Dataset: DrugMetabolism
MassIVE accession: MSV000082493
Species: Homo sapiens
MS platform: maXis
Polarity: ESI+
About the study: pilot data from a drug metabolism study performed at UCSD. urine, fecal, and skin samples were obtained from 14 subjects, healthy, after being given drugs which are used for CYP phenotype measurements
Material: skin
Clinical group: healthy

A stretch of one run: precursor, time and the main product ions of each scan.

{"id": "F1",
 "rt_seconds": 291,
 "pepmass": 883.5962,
 "ions": [[883.596, 100], [879.649, 2], [880.646, 1], [881.591, 1]]}

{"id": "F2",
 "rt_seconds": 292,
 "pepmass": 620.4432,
 "ions": [[620.443, 100], [540.007, 7], [617.420, 4], [558.018, 3], [477.987, 2], [618.420, 2], [393.970, 2], [455.988, 2], [245.935, 2]]}

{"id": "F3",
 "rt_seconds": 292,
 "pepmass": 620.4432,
 "ions": [[620.443, 100], [540.004, 5], [617.423, 2], [558.019, 2]]}

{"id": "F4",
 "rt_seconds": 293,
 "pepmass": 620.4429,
 "ions": [[620.443, 100], [540.005, 3]]}

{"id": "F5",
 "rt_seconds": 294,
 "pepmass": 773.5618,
 "ions": [[773.563, 100], [133.083, 46], [177.110, 37], [315.291, 21], [89.054, 20], [183.210, 12], [221.138, 11], [271.264, 10], [265.166, 10], [117.087, 9], [87.040, 8], [591.360, 8], [309.191, 7], [227.236, 7]]}

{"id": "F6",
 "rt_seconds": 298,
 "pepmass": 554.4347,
 "ions": [[133.083, 100], [89.055, 57], [177.110, 53], [371.226, 40], [554.434, 32], [221.137, 18], [271.263, 18], [315.291, 16], [183.208, 14], [85.096, 14], [134.086, 9], [372.234, 8], [265.164, 8], [283.177, 7]]}

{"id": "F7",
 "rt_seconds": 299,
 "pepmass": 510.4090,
 "ions": [[133.083, 100], [89.055, 65], [327.202, 55], [177.111, 46], [510.409, 24], [183.210, 19], [271.262, 14], [328.203, 12], [113.128, 12], [221.138, 11], [315.290, 10], [85.096, 10], [283.176, 9], [127.144, 9]]}

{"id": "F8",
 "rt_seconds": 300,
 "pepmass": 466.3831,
 "ions": [[133.083, 100], [89.055, 77], [283.176, 71], [177.110, 51], [466.381, 30], [85.096, 19], [113.127, 18], [284.176, 16], [183.210, 15], [99.113, 13], [271.264, 13], [239.148, 9], [127.144, 9], [134.087, 9]]}

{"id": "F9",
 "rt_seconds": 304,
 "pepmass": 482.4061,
 "ions": [[465.379, 100], [283.173, 69], [133.082, 54], [482.407, 48], [177.112, 35], [466.381, 32], [89.055, 18], [421.353, 14], [239.146, 13], [284.175, 10], [183.210, 9], [195.119, 7], [285.187, 7], [175.090, 7]]}

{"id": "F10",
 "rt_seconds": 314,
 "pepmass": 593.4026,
 "ions": [[411.363, 100], [593.402, 43], [412.366, 26], [590.433, 20], [591.431, 8], [429.377, 6], [393.355, 3], [413.368, 3], [430.377, 2]]}

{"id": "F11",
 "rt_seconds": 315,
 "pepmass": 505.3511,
 "ions": [[505.349, 100], [502.380, 39], [503.383, 12], [81.025, 2], [503.330, 2], [503.446, 2], [199.088, 1], [435.459, 1], [369.300, 1], [501.378, 1], [219.139, 1], [101.054, 1], [161.068, 1], [89.057, 1]]}

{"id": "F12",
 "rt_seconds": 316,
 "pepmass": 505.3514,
 "ions": [[505.351, 100], [502.379, 22], [503.382, 8], [215.091, 2], [269.242, 1], [501.375, 1], [211.092, 1], [283.266, 1], [429.282, 1], [201.073, 1], [179.110, 1], [503.844, 1], [221.164, 1], [265.190, 1]]}

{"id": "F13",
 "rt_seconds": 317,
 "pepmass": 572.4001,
 "ions": [[569.395, 100], [175.132, 98], [117.087, 67], [570.363, 67], [186.124, 63], [233.168, 60], [87.039, 59], [177.111, 56], [337.104, 51], [570.399, 51], [553.380, 46], [155.098, 42], [133.085, 38], [121.105, 37]]}

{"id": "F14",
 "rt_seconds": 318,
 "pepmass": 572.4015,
 "ions": [[117.087, 100], [186.123, 84], [175.131, 63], [215.140, 43], [569.420, 42], [244.164, 38], [569.356, 36], [133.081, 35], [157.104, 34], [389.254, 32], [570.400, 32], [81.025, 26], [569.870, 25], [233.172, 24]]}

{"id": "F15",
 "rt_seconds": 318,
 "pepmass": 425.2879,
 "ions": [[425.288, 100], [180.988, 1], [121.062, 1], [353.299, 1], [213.163, 1], [367.186, 1], [329.197, 1], [407.359, 1], [203.177, 1], [249.213, 1], [409.307, 1], [189.170, 1], [239.175, 1]]}

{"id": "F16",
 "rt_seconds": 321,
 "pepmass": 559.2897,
 "ions": [[559.288, 100], [557.401, 8], [108.081, 4], [117.087, 3], [556.413, 3], [557.353, 3], [115.072, 3], [439.329, 2], [479.325, 2], [137.101, 2], [291.224, 2], [99.074, 2], [87.041, 1], [133.083, 1]]}

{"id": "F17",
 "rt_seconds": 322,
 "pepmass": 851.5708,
 "ions": [[851.566, 100], [849.588, 40], [850.017, 28], [848.538, 23], [849.023, 20], [847.434, 13], [847.526, 10], [847.570, 9], [847.921, 9], [849.263, 9], [89.053, 9], [439.262, 8], [848.597, 8], [559.275, 7]]}

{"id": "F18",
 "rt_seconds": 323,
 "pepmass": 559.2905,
 "ions": [[559.290, 100], [557.401, 5], [557.353, 4], [556.389, 4], [479.382, 4], [439.341, 4], [557.461, 3], [133.083, 3], [233.077, 2], [479.290, 2], [166.123, 2], [267.153, 2], [182.125, 2], [283.177, 2]]}

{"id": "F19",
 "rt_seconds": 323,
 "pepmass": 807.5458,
 "ions": [[807.543, 100], [804.518, 42], [805.023, 29], [805.549, 28], [803.540, 7], [803.922, 6], [366.142, 6], [803.596, 5], [559.294, 5], [803.486, 5], [805.994, 5], [576.766, 5], [179.101, 4], [296.170, 4]]}

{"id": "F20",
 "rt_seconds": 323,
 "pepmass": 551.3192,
 "ions": [[551.319, 100], [549.310, 6], [449.254, 3], [477.244, 2], [548.371, 2], [549.372, 2], [549.411, 1], [495.256, 1], [89.056, 1], [133.084, 1], [473.322, 1], [451.258, 1], [251.125, 1], [299.354, 1]]}

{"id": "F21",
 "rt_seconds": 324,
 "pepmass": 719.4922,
 "ions": [[719.492, 100], [716.461, 25], [716.963, 15], [717.461, 11], [717.517, 8], [365.132, 2], [133.085, 2], [715.495, 1], [147.043, 1], [133.099, 1], [561.338, 1], [283.256, 1], [477.355, 1], [717.957, 1]]}

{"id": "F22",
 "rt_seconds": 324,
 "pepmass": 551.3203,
 "ions": [[551.320, 100], [549.308, 9], [477.250, 3], [548.363, 3], [549.382, 3], [451.268, 2], [548.411, 2], [349.209, 1], [298.347, 1], [449.253, 1], [133.083, 1], [353.227, 1], [155.109, 1], [375.201, 1]]}

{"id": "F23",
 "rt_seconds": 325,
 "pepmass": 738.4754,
 "ions": [[738.472, 100], [735.521, 87], [736.520, 36], [736.001, 11], [89.055, 5], [736.405, 5], [355.070, 5], [735.393, 5], [437.237, 4], [575.480, 4], [705.448, 4], [188.098, 3], [735.320, 3], [147.045, 3]]}

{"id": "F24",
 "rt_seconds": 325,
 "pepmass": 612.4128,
 "ions": [[612.412, 100], [609.408, 7], [609.334, 7], [609.906, 5], [609.847, 5], [283.259, 5], [535.323, 4], [610.429, 3], [610.565, 3], [610.392, 3], [215.156, 3], [608.897, 3], [133.083, 3], [186.121, 2]]}

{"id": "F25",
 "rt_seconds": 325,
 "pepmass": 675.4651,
 "ions": [[675.463, 100], [672.436, 24], [672.935, 18], [673.481, 14], [365.136, 13], [673.435, 12], [337.107, 5], [177.110, 4], [89.055, 3], [673.947, 3], [221.141, 2], [672.510, 2], [366.140, 2], [673.367, 2]]}

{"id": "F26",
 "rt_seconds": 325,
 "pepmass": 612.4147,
 "ions": [[612.413, 100], [283.262, 25], [609.406, 6], [609.341, 5], [609.850, 4], [609.913, 4], [284.264, 4], [610.413, 4], [609.472, 3], [535.315, 3], [99.073, 2], [129.016, 2], [117.088, 2], [610.360, 2]]}

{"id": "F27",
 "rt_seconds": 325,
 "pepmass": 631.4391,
 "ions": [[631.440, 100], [629.454, 10], [628.408, 2], [285.273, 1], [173.133, 1], [629.359, 1], [331.201, 1], [186.116, 1], [395.339, 1], [548.422, 1], [215.142, 1], [308.296, 1], [304.222, 1], [345.258, 1]]}

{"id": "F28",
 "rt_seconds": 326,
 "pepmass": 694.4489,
 "ions": [[694.448, 100], [691.496, 66], [692.498, 47], [691.367, 41], [692.372, 18], [691.979, 6], [177.114, 3], [692.873, 3], [337.108, 3], [133.082, 2], [344.260, 2], [421.235, 2], [692.919, 2], [210.115, 2]]}

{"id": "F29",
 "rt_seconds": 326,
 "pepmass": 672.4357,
 "ions": [[672.435, 100], [589.430, 9], [133.083, 7], [669.952, 7], [590.432, 5], [670.461, 5], [669.503, 5], [670.358, 5], [670.860, 3], [177.110, 3], [89.054, 3], [85.096, 3], [670.520, 2], [670.412, 2]]}

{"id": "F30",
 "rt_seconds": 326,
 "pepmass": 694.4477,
 "ions": [[691.496, 100], [691.367, 79], [692.498, 54], [694.446, 35], [692.372, 28], [691.965, 3], [133.083, 3], [571.412, 2], [692.597, 2]]}

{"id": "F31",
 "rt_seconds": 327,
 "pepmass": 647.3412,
 "ions": [[647.341, 100], [337.105, 4], [527.394, 1], [645.459, 1], [567.446, 1], [133.080, 1], [528.401, 1], [177.109, 1], [644.473, 1], [639.426, 1], [371.230, 1]]}

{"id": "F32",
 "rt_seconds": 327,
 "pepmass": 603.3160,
 "ions": [[603.316, 100], [186.121, 4], [523.421, 4], [601.408, 3], [221.136, 2], [483.368, 2], [185.117, 2], [327.198, 2], [505.335, 1], [601.314, 1], [244.166, 1], [600.429, 1], [99.074, 1], [199.124, 1]]}

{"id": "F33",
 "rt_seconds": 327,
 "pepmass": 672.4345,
 "ions": [[672.436, 100], [589.432, 54], [590.430, 41], [670.458, 11], [669.957, 9], [591.439, 8], [133.082, 8], [669.433, 7], [670.357, 7], [177.114, 6], [232.125, 5], [669.503, 5], [149.059, 4], [134.087, 4]]}

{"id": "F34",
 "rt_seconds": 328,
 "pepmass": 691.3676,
 "ions": [[691.368, 100], [571.419, 3], [689.440, 2], [688.428, 1], [688.498, 1], [133.085, 1], [590.433, 1], [337.106, 1], [689.503, 1], [612.479, 1], [547.328, 1], [309.276, 1], [687.421, 1], [687.508, 1]]}

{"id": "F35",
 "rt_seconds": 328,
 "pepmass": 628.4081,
 "ions": [[628.408, 100], [545.403, 46], [546.408, 15], [133.083, 5], [625.920, 5], [626.433, 4], [177.114, 2], [547.406, 2], [626.337, 2], [188.102, 2], [625.489, 2], [167.026, 2], [617.919, 2], [626.843, 1]]}

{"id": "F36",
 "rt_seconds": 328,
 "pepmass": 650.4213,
 "ions": [[647.341, 100], [647.471, 44], [648.344, 37], [337.104, 23], [648.474, 15], [650.420, 13], [338.105, 4], [527.388, 3], [567.454, 2]]}

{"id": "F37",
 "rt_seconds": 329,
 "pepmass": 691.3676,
 "ions": [[691.366, 100], [571.419, 3], [309.277, 2], [688.493, 2], [689.496, 2], [688.447, 2], [689.469, 1], [365.140, 1], [687.509, 1], [572.418, 1], [133.082, 1], [611.470, 1], [265.167, 1], [687.430, 1]]}

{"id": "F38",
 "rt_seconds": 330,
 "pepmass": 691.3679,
 "ions": [[691.367, 100], [571.418, 3], [688.496, 2], [689.444, 2], [611.472, 2], [687.496, 1], [572.425, 1], [133.082, 1], [688.418, 1], [689.513, 1], [89.054, 1], [612.482, 1], [265.106, 1], [393.190, 1]]}

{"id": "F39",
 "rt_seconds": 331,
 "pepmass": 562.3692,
 "ions": [[562.370, 100], [207.135, 75], [267.156, 27], [298.143, 20], [251.124, 18], [559.418, 16], [207.099, 12], [265.252, 11], [208.136, 11], [249.144, 10], [165.087, 10], [309.276, 9], [266.143, 5], [247.240, 5]]}

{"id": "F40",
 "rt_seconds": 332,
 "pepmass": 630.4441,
 "ions": [[117.086, 100], [186.124, 85], [215.145, 72], [233.173, 47], [81.026, 43], [627.438, 39], [505.337, 37], [175.131, 37], [157.101, 36], [447.294, 28], [389.248, 27], [302.211, 26], [244.166, 26], [157.118, 23]]}

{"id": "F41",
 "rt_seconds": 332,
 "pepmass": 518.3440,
 "ions": [[518.343, 100], [515.383, 8], [516.353, 5], [133.082, 3], [459.377, 3], [516.386, 2], [173.074, 2], [395.226, 2], [483.376, 2], [309.280, 2], [448.306, 2], [124.071, 2], [239.081, 2], [307.130, 2]]}

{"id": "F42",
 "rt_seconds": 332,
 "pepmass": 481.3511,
 "ions": [[481.352, 100], [177.106, 3], [366.977, 3], [464.369, 3], [479.309, 2], [378.218, 2], [178.116, 2], [447.321, 2], [80.051, 2], [439.311, 2], [443.358, 1], [463.341, 1], [205.104, 1], [188.099, 1]]}

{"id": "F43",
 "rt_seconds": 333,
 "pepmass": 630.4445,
 "ions": [[215.143, 100], [186.122, 96], [175.131, 55], [117.088, 50], [244.162, 40], [627.447, 39], [99.075, 30], [157.100, 29], [447.295, 25], [273.184, 23], [233.176, 23], [389.250, 22], [621.424, 20], [505.333, 18]]}

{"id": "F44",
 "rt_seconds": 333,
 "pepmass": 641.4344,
 "ions": [[641.436, 100], [337.105, 5], [325.200, 5], [117.088, 4], [638.512, 4], [639.450, 4], [639.407, 3], [338.111, 2], [133.081, 2], [327.149, 2], [137.003, 2], [157.119, 2], [389.266, 2], [639.917, 2]]}

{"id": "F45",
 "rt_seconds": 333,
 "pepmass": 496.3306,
 "ions": [[496.330, 100], [166.090, 6], [440.355, 4], [494.387, 4], [215.078, 3], [176.121, 3], [350.746, 3], [155.094, 3], [177.112, 3], [493.335, 3], [364.173, 3], [382.282, 3], [381.295, 3], [442.218, 3]]}

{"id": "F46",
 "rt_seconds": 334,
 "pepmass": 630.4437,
 "ions": [[186.122, 100], [117.089, 48], [215.144, 42], [627.437, 40], [244.166, 38], [273.184, 30], [233.169, 25], [175.130, 24], [157.102, 23], [99.076, 22], [185.116, 21], [447.302, 19], [81.025, 19], [628.451, 19]]}

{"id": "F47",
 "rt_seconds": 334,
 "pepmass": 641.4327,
 "ions": [[641.435, 100], [639.449, 6], [639.379, 4], [157.120, 3], [639.905, 3], [638.453, 3], [337.100, 3], [133.083, 2], [325.197, 2], [639.520, 2], [338.110, 2], [487.358, 2], [273.192, 2], [385.281, 2]]}

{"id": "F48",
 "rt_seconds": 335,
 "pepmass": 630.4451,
 "ions": [[215.142, 100], [244.164, 99], [117.088, 96], [185.114, 72], [81.026, 65], [186.122, 60], [627.407, 58], [627.438, 55], [505.336, 54], [175.131, 51], [628.434, 51], [627.477, 48], [214.129, 43], [157.097, 43]]}

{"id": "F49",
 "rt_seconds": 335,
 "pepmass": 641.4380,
 "ions": [[641.437, 100], [325.199, 10], [639.401, 10], [639.439, 7], [337.106, 7], [638.488, 5], [638.434, 5], [483.403, 4], [283.260, 4], [465.385, 4], [272.191, 4], [149.058, 4], [217.103, 4], [117.087, 3]]}

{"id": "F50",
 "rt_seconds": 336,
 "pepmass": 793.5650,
 "ions": [[793.566, 100], [790.553, 4], [789.568, 3], [337.109, 3], [217.104, 3], [791.502, 3], [299.061, 2], [184.071, 2], [775.526, 2], [790.490, 2], [789.498, 2], [533.354, 2], [645.443, 1], [789.460, 1]]}

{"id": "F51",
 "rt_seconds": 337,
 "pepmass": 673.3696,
 "ions": [[670.454, 100], [670.958, 88], [673.368, 65], [671.460, 50], [407.202, 16], [133.084, 10], [617.310, 9], [671.075, 8], [243.154, 7], [365.140, 7], [485.354, 6], [241.138, 6], [543.230, 5], [600.292, 5]]}

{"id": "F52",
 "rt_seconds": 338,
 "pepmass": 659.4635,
 "ions": [[117.087, 100], [657.471, 83], [186.125, 52], [656.425, 49], [657.418, 48], [659.469, 37], [233.168, 30], [447.291, 29], [656.492, 29], [656.520, 28], [177.110, 26], [622.433, 23], [291.215, 22], [643.462, 22]]}

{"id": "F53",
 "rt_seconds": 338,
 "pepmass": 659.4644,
 "ions": [[657.486, 100], [657.445, 62], [117.086, 58], [175.131, 56], [659.474, 40], [435.203, 35], [215.144, 31], [157.099, 28], [186.125, 24], [656.919, 24], [177.111, 23], [656.555, 23], [99.073, 23], [302.205, 23]]}

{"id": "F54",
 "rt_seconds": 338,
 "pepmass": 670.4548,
 "ions": [[670.455, 100], [667.513, 36], [668.510, 19], [667.447, 12], [667.381, 8], [407.193, 7], [667.792, 7], [485.350, 6], [668.447, 5], [666.436, 5], [561.240, 5], [233.179, 5], [617.307, 5], [337.202, 4]]}

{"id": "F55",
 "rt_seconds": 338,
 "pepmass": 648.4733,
 "ions": [[337.106, 100], [117.088, 17], [137.105, 14], [175.132, 11], [338.107, 11], [204.149, 10], [645.471, 7], [108.080, 7], [278.984, 7], [646.464, 6], [195.150, 6], [646.502, 4], [176.132, 4], [645.376, 4]]}

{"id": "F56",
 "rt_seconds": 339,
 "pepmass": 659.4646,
 "ions": [[117.087, 100], [186.122, 93], [244.166, 72], [215.147, 63], [233.174, 45], [656.079, 40], [656.422, 38], [657.452, 34], [659.461, 33], [175.134, 30], [389.257, 27], [157.101, 22], [447.297, 22], [273.187, 21]]}

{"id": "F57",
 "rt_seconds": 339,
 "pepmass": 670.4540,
 "ions": [[670.454, 100], [667.505, 17], [668.514, 11], [365.135, 6], [667.443, 6], [667.793, 5], [667.386, 4], [668.120, 3], [667.974, 3], [186.121, 3], [188.100, 3], [233.177, 2], [232.136, 2], [660.485, 2]]}

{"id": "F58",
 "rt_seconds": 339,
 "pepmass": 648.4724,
 "ions": [[337.104, 100], [175.131, 36], [117.088, 31], [233.175, 18], [204.153, 17], [166.126, 15], [291.216, 14], [108.083, 11], [87.040, 10], [338.107, 10], [137.104, 8], [645.478, 8], [99.076, 7], [309.222, 7]]}

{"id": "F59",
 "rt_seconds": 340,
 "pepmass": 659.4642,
 "ions": [[186.123, 100], [117.088, 46], [215.145, 44], [244.165, 33], [233.173, 31], [273.189, 26], [175.132, 24], [157.101, 22], [657.492, 21], [505.332, 21], [389.251, 17], [659.471, 15], [115.072, 15], [656.416, 15]]}

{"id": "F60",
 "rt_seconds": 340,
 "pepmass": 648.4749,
 "ions": [[337.105, 100], [175.131, 49], [117.088, 40], [108.082, 28], [233.173, 26], [262.197, 20], [137.103, 20], [204.154, 20], [99.076, 18], [645.487, 18], [157.120, 17], [166.124, 16], [645.380, 13], [338.103, 11]]}

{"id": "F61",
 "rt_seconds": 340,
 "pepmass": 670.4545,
 "ions": [[670.455, 100], [667.443, 6], [668.511, 5], [667.515, 5], [667.796, 4], [668.475, 4], [273.187, 3], [117.089, 3], [667.373, 2], [667.978, 2], [668.115, 2], [186.123, 2], [206.141, 2], [366.137, 2]]}

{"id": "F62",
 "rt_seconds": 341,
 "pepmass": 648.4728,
 "ions": [[337.104, 100], [117.086, 40], [175.130, 37], [233.174, 30], [108.081, 26], [137.104, 26], [204.155, 18], [166.126, 15], [157.120, 14], [338.105, 13], [87.039, 11], [645.477, 10], [291.192, 9], [291.215, 9]]}

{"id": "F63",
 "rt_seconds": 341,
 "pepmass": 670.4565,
 "ions": [[670.454, 100], [667.479, 4], [668.472, 4], [667.382, 3], [668.114, 2], [186.124, 2], [244.166, 2], [215.142, 2], [366.145, 1], [667.135, 1], [101.092, 1], [667.800, 1], [233.174, 1], [505.321, 1]]}

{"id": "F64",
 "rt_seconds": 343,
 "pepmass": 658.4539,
 "ions": [[185.115, 100], [186.122, 66], [244.166, 47], [115.072, 39], [214.136, 39], [157.099, 38], [175.133, 37], [81.028, 33], [117.086, 32], [389.255, 27], [655.464, 26], [101.092, 24], [272.177, 24], [503.310, 21]]}

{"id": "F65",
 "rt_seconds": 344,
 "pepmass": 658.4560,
 "ions": [[115.072, 100], [655.932, 94], [655.438, 84], [214.138, 82], [185.115, 74], [656.431, 71], [243.158, 64], [117.088, 55], [445.276, 53], [186.122, 44], [156.094, 42], [99.076, 42], [563.375, 40], [656.476, 40]]}

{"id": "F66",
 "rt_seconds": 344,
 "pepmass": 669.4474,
 "ions": [[669.446, 100], [667.449, 44], [666.439, 42], [666.476, 27], [667.507, 19], [667.788, 16], [227.127, 9], [483.362, 9], [206.142, 9], [665.446, 8], [177.114, 8], [633.373, 7], [311.292, 7], [666.652, 7]]}

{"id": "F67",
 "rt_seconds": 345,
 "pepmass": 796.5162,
 "ions": [[796.518, 100], [794.530, 12], [794.033, 10], [337.110, 9], [792.587, 7], [89.054, 5], [133.083, 5], [459.321, 5], [794.627, 5], [793.449, 4], [776.508, 4], [793.588, 4], [117.088, 4], [175.094, 4]]}

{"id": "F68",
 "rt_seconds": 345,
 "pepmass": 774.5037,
 "ions": [[774.502, 100], [772.521, 9], [772.019, 8], [459.319, 8], [771.522, 3], [133.084, 3], [177.109, 3], [89.054, 2], [771.590, 2], [770.522, 2], [337.107, 2], [337.083, 2], [772.376, 2], [199.125, 1]]}

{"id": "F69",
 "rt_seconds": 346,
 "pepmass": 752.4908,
 "ions": [[752.489, 100], [750.010, 9], [750.515, 8], [489.339, 4], [177.111, 2], [749.477, 2], [133.083, 2], [144.072, 2], [89.052, 1], [748.562, 1], [427.309, 1], [155.100, 1], [295.163, 1], [749.421, 1]]}

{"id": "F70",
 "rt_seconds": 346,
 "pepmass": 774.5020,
 "ions": [[774.502, 100], [772.019, 10], [772.532, 10], [771.475, 7], [771.593, 5], [771.535, 5], [337.102, 5], [133.083, 4], [770.584, 4], [742.499, 4], [771.408, 3], [117.086, 3], [188.105, 3], [764.019, 3]]}

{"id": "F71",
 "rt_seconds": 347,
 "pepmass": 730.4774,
 "ions": [[730.475, 100], [727.994, 6], [728.501, 5], [133.083, 3], [728.558, 2], [89.053, 2], [177.110, 2], [217.101, 1], [144.074, 1], [221.139, 1], [232.129, 1], [727.520, 1], [199.122, 1], [353.237, 1]]}

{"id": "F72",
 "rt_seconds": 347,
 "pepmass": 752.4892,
 "ions": [[752.489, 100], [750.516, 6], [750.005, 4], [133.083, 4], [177.111, 4], [749.501, 3], [489.331, 3], [749.464, 3], [719.484, 3], [337.104, 3], [445.312, 2], [750.250, 2], [117.088, 2], [188.099, 2]]}

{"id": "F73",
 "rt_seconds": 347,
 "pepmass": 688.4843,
 "ions": [[686.452, 100], [686.953, 63], [186.124, 32], [215.143, 21], [117.086, 19], [133.083, 18], [175.131, 15], [302.206, 13], [273.183, 13], [244.164, 13], [685.402, 13], [331.230, 11], [389.251, 11], [688.488, 10]]}

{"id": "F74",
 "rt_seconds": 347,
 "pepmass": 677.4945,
 "ions": [[365.137, 100], [175.132, 97], [117.087, 82], [233.174, 64], [204.152, 52], [337.105, 48], [108.083, 48], [137.103, 35], [262.199, 32], [674.412, 32], [115.072, 26], [675.463, 24], [675.425, 23], [166.125, 21]]}

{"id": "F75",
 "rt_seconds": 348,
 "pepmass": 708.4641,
 "ions": [[708.465, 100], [705.988, 5], [706.483, 4], [365.137, 3], [133.083, 2], [177.109, 1], [89.056, 1], [705.477, 1], [337.106, 1], [697.971, 1], [233.173, 1], [117.089, 1], [166.087, 1], [446.303, 1]]}

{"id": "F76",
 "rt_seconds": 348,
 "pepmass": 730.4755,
 "ions": [[730.477, 100], [727.992, 11], [177.108, 5], [728.531, 4], [728.499, 4], [727.496, 2], [133.081, 2], [217.103, 2], [358.268, 2], [727.568, 2], [221.138, 2], [333.185, 1], [166.089, 1], [186.121, 1]]}

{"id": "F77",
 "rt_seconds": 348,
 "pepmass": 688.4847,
 "ions": [[686.449, 100], [686.952, 77], [186.122, 7], [215.143, 5], [117.086, 4], [244.165, 4], [175.131, 4], [447.292, 3], [273.187, 2], [177.113, 2], [81.026, 2], [302.206, 2]]}

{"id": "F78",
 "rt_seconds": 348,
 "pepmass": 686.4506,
 "ions": [[686.451, 100], [186.123, 10], [215.144, 9], [244.164, 8], [117.087, 7], [683.971, 5], [684.470, 4], [273.185, 4], [157.102, 4], [175.131, 4], [233.174, 3], [302.206, 3], [389.254, 3], [447.292, 3]]}

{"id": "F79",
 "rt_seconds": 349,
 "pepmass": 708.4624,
 "ions": [[708.464, 100], [365.135, 12], [706.484, 8], [705.978, 4], [445.314, 4], [175.129, 2], [705.466, 2], [177.108, 2], [337.113, 2], [697.977, 2], [442.782, 2], [675.967, 2], [367.124, 1], [706.945, 1]]}

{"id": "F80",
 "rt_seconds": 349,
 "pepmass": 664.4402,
 "ions": [[664.437, 100], [662.458, 6], [133.083, 4], [401.286, 4], [661.961, 4], [177.110, 3], [221.138, 3], [89.056, 2], [124.073, 1], [87.039, 1], [144.073, 1], [323.088, 1], [653.443, 1], [199.126, 1]]}

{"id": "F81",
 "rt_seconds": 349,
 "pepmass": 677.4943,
 "ions": [[175.131, 100], [365.136, 98], [233.173, 72], [117.087, 64], [137.104, 64], [108.082, 44], [204.155, 43], [337.105, 41], [195.150, 35], [262.196, 32], [166.126, 32], [89.055, 30], [115.071, 30], [157.121, 23]]}

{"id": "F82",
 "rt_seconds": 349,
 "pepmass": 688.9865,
 "ions": [[686.450, 100], [686.952, 81], [687.454, 34], [244.164, 5], [215.144, 5], [186.123, 5], [687.230, 3], [117.087, 3], [447.298, 3], [273.187, 3], [175.131, 3], [115.071, 3], [233.173, 2], [81.027, 2]]}

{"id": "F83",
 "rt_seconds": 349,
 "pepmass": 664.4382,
 "ions": [[664.437, 100], [661.956, 6], [662.458, 5], [89.055, 2], [133.081, 1], [401.282, 1], [265.164, 1], [661.467, 1], [177.104, 1], [653.445, 1], [210.114, 1], [221.139, 1], [653.942, 1], [445.311, 1]]}

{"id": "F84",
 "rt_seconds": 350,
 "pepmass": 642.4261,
 "ions": [[642.424, 100], [177.111, 4], [639.947, 4], [640.447, 4], [133.083, 3], [221.138, 2], [89.053, 1], [631.430, 1], [325.198, 1], [232.129, 1], [199.124, 1], [337.106, 1], [101.054, 1], [124.079, 1]]}

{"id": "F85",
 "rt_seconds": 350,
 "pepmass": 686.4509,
 "ions": [[686.450, 100], [185.115, 11], [244.167, 11], [157.101, 10], [175.130, 9], [186.124, 9], [563.372, 9], [273.188, 9], [117.087, 8], [447.294, 7], [389.253, 7], [233.175, 6], [215.143, 6], [505.337, 6]]}

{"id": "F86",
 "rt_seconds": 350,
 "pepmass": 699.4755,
 "ions": [[699.476, 100], [696.426, 8], [696.926, 5], [697.483, 3], [244.164, 3], [697.442, 2], [207.103, 2], [89.051, 2], [697.003, 2], [133.083, 2], [117.089, 2], [337.098, 2], [423.371, 2], [233.173, 2]]}

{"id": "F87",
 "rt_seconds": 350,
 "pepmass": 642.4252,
 "ions": [[642.425, 100], [640.447, 5], [639.945, 5], [133.082, 4], [177.111, 3], [89.055, 2], [631.436, 1], [175.129, 1], [243.151, 1], [117.089, 1], [631.933, 1], [254.143, 1], [166.087, 1], [221.140, 1]]}

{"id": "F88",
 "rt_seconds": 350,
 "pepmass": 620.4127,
 "ions": [[620.411, 100], [540.007, 14], [558.013, 5], [477.986, 4], [618.433, 4], [89.055, 3], [475.996, 3], [245.936, 2], [331.957, 2], [617.931, 2], [455.984, 2], [393.973, 2], [413.976, 2], [133.082, 2]]}

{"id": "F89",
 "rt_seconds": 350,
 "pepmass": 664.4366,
 "ions": [[664.437, 100], [662.445, 11], [401.288, 5], [661.955, 4], [117.086, 3], [323.084, 3], [631.932, 3], [177.114, 2], [87.037, 2], [445.322, 2], [89.049, 2], [133.084, 2], [337.100, 2], [620.427, 2]]}

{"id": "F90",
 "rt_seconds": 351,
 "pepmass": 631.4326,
 "ions": [[629.461, 100], [232.132, 57], [89.055, 54], [133.083, 53], [177.109, 53], [628.901, 49], [628.406, 41], [188.103, 38], [210.117, 30], [628.444, 30], [336.254, 29], [377.209, 26], [358.275, 25], [166.089, 25]]}

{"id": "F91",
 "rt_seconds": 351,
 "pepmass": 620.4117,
 "ions": [[620.410, 100], [540.004, 9], [618.439, 4], [558.019, 3], [617.929, 3], [477.992, 2], [475.992, 2], [393.969, 2], [455.989, 2], [177.110, 2], [133.084, 2], [89.054, 2], [413.974, 2], [289.943, 1]]}
